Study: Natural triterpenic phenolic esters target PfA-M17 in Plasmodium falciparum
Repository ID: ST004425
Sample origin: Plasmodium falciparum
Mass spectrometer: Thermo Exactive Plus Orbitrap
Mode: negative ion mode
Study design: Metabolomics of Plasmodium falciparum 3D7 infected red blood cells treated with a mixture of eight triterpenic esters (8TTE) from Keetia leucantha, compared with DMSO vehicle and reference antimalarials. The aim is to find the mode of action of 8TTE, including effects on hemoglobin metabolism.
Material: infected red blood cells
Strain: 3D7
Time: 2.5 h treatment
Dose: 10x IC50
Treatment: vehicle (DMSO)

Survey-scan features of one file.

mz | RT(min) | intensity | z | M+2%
164.071 | 6.50 | 8.9e5 | - | -
97.105 | 6.50 | 5.9e5 | - | -
96.996 | 6.51 | 3.4e6 | - | -
96.943 | 6.51 | 3.3e6 | - | -
176.931 | 6.51 | 1.7e6 | - | -
96.975 | 6.51 | 1.5e6 | - | -
96.986 | 6.51 | 5.6e5 | - | -
140.976 | 6.54 | 3.8e6 | - | -
116.928 | 6.55 | 2.3e6 | - | -
122.966 | 6.56 | 1.0e6 | - | -
96.943 | 6.57 | 3.2e6 | - | -
140.976 | 6.59 | 3.7e6 | - | -
96.962 | 6.59 | 2.4e6 | - | -
292.914 | 6.59 | 2.2e6 | - | -
96.978 | 6.59 | 2.1e6 | - | -
96.983 | 6.59 | 1.0e6 | - | -
292.915 | 6.62 | 2.2e6 | - | -
140.976 | 6.63 | 4.0e6 | - | -
176.939 | 6.63 | 2.2e6 | - | -
116.928 | 6.63 | 1.9e6 | - | -
176.931 | 6.65 | 1.6e6 | - | -
140.976 | 6.69 | 3.5e6 | - | -
176.932 | 6.69 | 1.6e6 | - | -
294.927 | 6.70 | 4.2e6 | - | -
194.941 | 6.73 | 5.0e6 | - | -
158.925 | 6.74 | 1.1e6 | - | -
194.941 | 6.75 | 5.2e6 | - | -
194.950 | 6.76 | 5.2e6 | - | -
96.996 | 6.76 | 2.5e6 | - | -
194.953 | 6.76 | 1.1e6 | - | -
195.020 | 6.76 | 9.9e5 | - | -
116.928 | 6.77 | 1.9e6 | - | -
176.939 | 6.77 | 9.7e5 | - | -
97.974 | 6.77 | 6.7e5 | - | -
98.973 | 6.78 | 5.0e6 | - | -
194.941 | 6.78 | 3.7e6 | - | -
294.927 | 6.78 | 4.7e6 | - | -
194.927 | 6.80 | 1.0e6 | - | -
292.931 | 6.81 | 1.4e6 | - | -
194.966 | 6.81 | 8.4e5 | - | -
98.973 | 6.84 | 4.3e6 | - | -
194.871 | 6.84 | 9.3e5 | - | -
260.025 | 6.85 | 6.8e5 | - | -
429.057 | 6.86 | 7.9e5 | 1 | -
194.869 | 6.86 | 7.3e5 | - | -
116.928 | 6.87 | 2.0e6 | - | -
423.091 | 6.87 | 1.6e6 | 1 | -
195.021 | 6.87 | 9.1e5 | - | -
194.926 | 6.87 | 7.4e5 | - | -
96.996 | 6.88 | 2.0e6 | - | -
96.963 | 6.88 | 1.7e6 | - | -
96.979 | 6.88 | 7.3e5 | - | -
96.943 | 6.89 | 1.8e6 | - | -
96.977 | 6.89 | 1.2e6 | - | -
325.114 | 6.89 | 9.5e5 | 1 | -
96.960 | 6.91 | 1.1e6 | - | -
96.979 | 6.91 | 9.8e5 | - | -
96.983 | 6.91 | 8.6e5 | - | -
96.956 | 6.91 | 6.2e5 | - | -
96.943 | 6.92 | 1.6e6 | - | -
454.975 | 6.93 | 2.1e6 | - | -
292.915 | 6.93 | 1.4e6 | - | -
140.976 | 6.94 | 3.4e6 | - | -
98.973 | 6.94 | 3.0e6 | - | -
116.928 | 6.94 | 1.7e6 | - | -
96.995 | 6.94 | 1.7e6 | - | -
96.982 | 6.94 | 5.9e5 | - | -
141.016 | 6.95 | 6.8e5 | - | -
194.951 | 6.96 | 2.1e6 | - | -
96.962 | 6.96 | 1.7e6 | - | -
119.035 | 6.96 | 1.3e6 | - | -
96.976 | 6.96 | 1.1e6 | - | -
292.932 | 6.96 | 9.9e5 | - | -
220.942 | 6.96 | 9.6e5 | - | -
194.926 | 6.96 | 8.1e5 | - | -
96.977 | 6.96 | 7.2e5 | - | -
356.998 | 6.97 | 5.0e6 | - | -
194.942 | 6.97 | 2.9e6 | - | -
116.928 | 6.97 | 2.0e6 | - | -
194.872 | 6.97 | 7.5e5 | - | -
481.090 | 6.97 | 6.6e5 | 1 | -
140.976 | 6.98 | 3.0e6 | - | -
98.973 | 6.98 | 2.6e6 | - | -
178.940 | 6.98 | 8.1e5 | - | -
176.932 | 6.98 | 7.7e5 | - | -
216.928 | 6.99 | 1.1e6 | - | -
178.972 | 6.99 | 1.1e6 | - | -
141.016 | 7.01 | 9.7e5 | - | -
194.950 | 7.02 | 2.6e6 | - | -
178.972 | 7.02 | 1.4e6 | - | -
245.042 | 7.02 | 9.8e5 | - | -
194.966 | 7.02 | 6.0e5 | - | -
132.946 | 7.03 | 1.6e6 | - | -
206.085 | 7.03 | 1.3e6 | 1 | -
196.894 | 7.03 | 1.2e6 | - | -
119.035 | 7.03 | 1.1e6 | - | -
96.977 | 7.03 | 8.8e5 | - | -
304.062 | 7.03 | 5.5e5 | - | -
122.966 | 7.05 | 7.4e5 | - | -
141.016 | 7.06 | 1.1e6 | - | -
